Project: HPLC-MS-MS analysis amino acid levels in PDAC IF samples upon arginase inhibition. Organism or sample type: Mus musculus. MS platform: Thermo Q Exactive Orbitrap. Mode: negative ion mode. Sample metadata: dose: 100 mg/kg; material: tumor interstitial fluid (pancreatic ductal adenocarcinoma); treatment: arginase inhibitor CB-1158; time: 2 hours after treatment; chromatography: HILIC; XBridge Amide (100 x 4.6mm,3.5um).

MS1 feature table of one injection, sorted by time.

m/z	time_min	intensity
167.8777	5.01	1.5e5
211.9466	5.01	4.9e4
134.8893	5.01	4.2e4
119.0306	5.01	2.6e4
221.8006	5.01	1.8e4
73.0296	5.04	4.7e5
132.8679	5.04	3.9e5
209.9491	5.04	3.6e5
156.9124	5.04	1.8e5
169.8341	5.04	1.2e5
199.8050	5.04	8.0e4
208.9749	5.04	4.6e4
161.9137	5.04	4.4e4
114.9208	5.04	2.9e4
236.0170	5.04	2.6e4
445.3539	5.04	2.4e4
148.0616	5.04	2.4e4
62.9853	5.04	2.3e4
124.9841	5.04	2.2e4
255.2220	5.04	2.2e4
135.8949	5.06	7.7e5
132.9003	5.06	3.1e5
197.8080	5.06	1.8e5
195.8109	5.06	1.6e5
138.8901	5.06	6.6e4
61.9904	5.06	3.7e4
169.0409	5.06	3.5e4
201.8021	5.06	2.3e4
255.8222	5.06	1.9e4
122.0724	5.09	1.9e4
156.9978	5.11	8.7e4
119.0395	5.11	2.6e4
120.0568	5.11	2.5e4
130.0925	5.11	1.9e4
339.3268	5.11	1.8e4
162.9400	5.14	5.9e5
153.8687	5.14	1.5e5
167.8369	5.14	1.2e5
187.0401	5.14	1.0e5
155.8658	5.14	9.2e4
134.9002	5.14	4.4e4
263.0159	5.14	3.7e4
158.8710	5.14	3.6e4
245.8947	5.14	3.0e4
254.0154	5.14	2.8e4
255.2470	5.14	2.7e4
160.9078	5.14	2.2e4
243.8993	5.16	7.1e4
171.8317	5.16	6.1e4
142.0411	5.16	5.6e4
398.0319	5.16	4.9e4
106.0410	5.16	4.8e4
164.9381	5.16	4.1e4
86.0251	5.16	2.4e4
236.8726	5.16	2.3e4
91.0303	5.19	3.1e5
159.9654	5.19	2.0e5
143.9915	5.19	1.9e5
116.0255	5.19	7.0e4
112.9225	5.19	6.7e4
94.0298	5.19	5.0e4
79.0304	5.19	3.1e4
66.0112	5.19	2.8e4
62.0015	5.19	2.4e4
135.9210	5.21	7.8e5
219.0146	5.21	2.6e5
137.9180	5.21	2.2e5
160.9354	5.21	1.1e5
85.0047	5.21	7.9e4
124.0017	5.21	6.3e4
209.8537	5.21	4.6e4
285.7835	5.21	4.4e4
343.7423	5.21	4.1e4
119.9470	5.23	7.8e5
94.9251	5.23	4.9e5
158.9120	5.23	3.5e5
160.9115	5.23	3.2e5
121.9441	5.23	2.5e5
184.8318	5.23	1.2e5
182.8346	5.23	1.2e5
194.9060	5.23	1.1e5
256.7672	5.23	5.7e4
336.9713	5.23	5.0e4
352.9455	5.23	4.5e4
211.8510	5.23	4.0e4
359.7164	5.23	3.4e4
187.0015	5.23	2.5e4
182.9888	5.23	2.5e4
92.9281	5.26	8.1e5
99.0087	5.26	6.3e5
111.0088	5.26	6.0e5
134.9436	5.26	4.1e5
130.9574	5.26	3.9e5
118.9696	5.26	3.1e5
135.9711	5.26	2.6e5
98.0246	5.26	2.5e5
173.0045	5.26	2.4e5
216.0149	5.26	2.3e5
112.8961	5.26	1.5e5
172.9581	5.26	1.4e5
